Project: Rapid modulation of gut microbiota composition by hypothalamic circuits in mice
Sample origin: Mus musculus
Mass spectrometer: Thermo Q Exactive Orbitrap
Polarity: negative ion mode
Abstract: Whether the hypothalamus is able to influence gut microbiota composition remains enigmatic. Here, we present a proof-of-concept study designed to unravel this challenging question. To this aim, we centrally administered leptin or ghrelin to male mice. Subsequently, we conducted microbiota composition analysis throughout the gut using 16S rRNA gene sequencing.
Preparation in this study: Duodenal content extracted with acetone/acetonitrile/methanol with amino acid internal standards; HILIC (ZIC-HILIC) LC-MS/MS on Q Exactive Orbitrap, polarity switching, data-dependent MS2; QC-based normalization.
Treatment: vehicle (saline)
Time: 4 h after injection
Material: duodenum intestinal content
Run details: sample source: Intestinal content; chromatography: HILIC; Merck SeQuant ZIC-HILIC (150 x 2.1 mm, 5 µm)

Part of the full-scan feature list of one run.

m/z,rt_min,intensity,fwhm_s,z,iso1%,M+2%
194.014,9.07,2.1e5,19,-,-,-
295.609,9.07,2.1e5,23,-,-,-
310.135,9.07,2.1e5,23,-,-,-
458.262,9.07,1.7e5,20,-,-,-
386.134,9.07,1.7e5,10,-,-,-
552.284,9.07,1.4e5,20,-,-,-
226.013,9.07,1.2e5,26,-,-,-
411.147,9.07,1.2e5,20,-,-,-
558.296,9.07,1.1e5,29,-,-,-
91.991,9.07,1.0e5,36,-,-,-
82.969,9.07,9.6e4,26,-,-,-
419.197,9.07,7.7e4,23,-,-,-
284.161,9.07,7.5e4,26,-,-,-
125.930,9.07,7.0e4,74,-,-,-
302.172,9.12,4.8e5,13,-,-,-
338.149,9.12,3.5e5,19,-,-,-
484.277,9.12,3.3e5,10,-,-,-
500.272,9.12,2.6e5,13,-,-,-
481.243,9.12,2.4e5,23,-,-,-
288.975,9.12,2.4e5,19,-,-,-
217.120,9.12,2.4e5,10,-,-,-
445.266,9.12,1.7e5,13,-,-,-
340.146,9.12,1.6e5,19,-,-,-
455.174,9.12,8.0e4,23,-,-,-
501.212,9.12,6.9e4,19,-,-,-
181.073,9.18,8.3e5,13,-,-,-
154.059,9.18,4.7e5,13,-,-,-
262.013,9.18,4.4e5,10,-,-,-
91.028,9.18,1.5e5,19,-,-,-
478.243,9.18,1.2e5,13,-,-,-
80.995,9.18,9.5e4,42,-,-,-
201.036,9.18,8.6e4,23,-,-,-
320.138,9.18,7.9e4,13,-,-,-
350.110,9.18,7.7e4,42,-,-,-
80.969,9.18,4.8e4,32,-,-,-
82.969,9.23,1.8e5,19,-,-,-
91.013,9.23,6.5e4,26,-,-,-
102.021,9.23,5.4e4,29,-,-,-
187.073,9.23,5.2e4,45,-,-,-
792.534,9.23,4.9e4,42,-,-,-
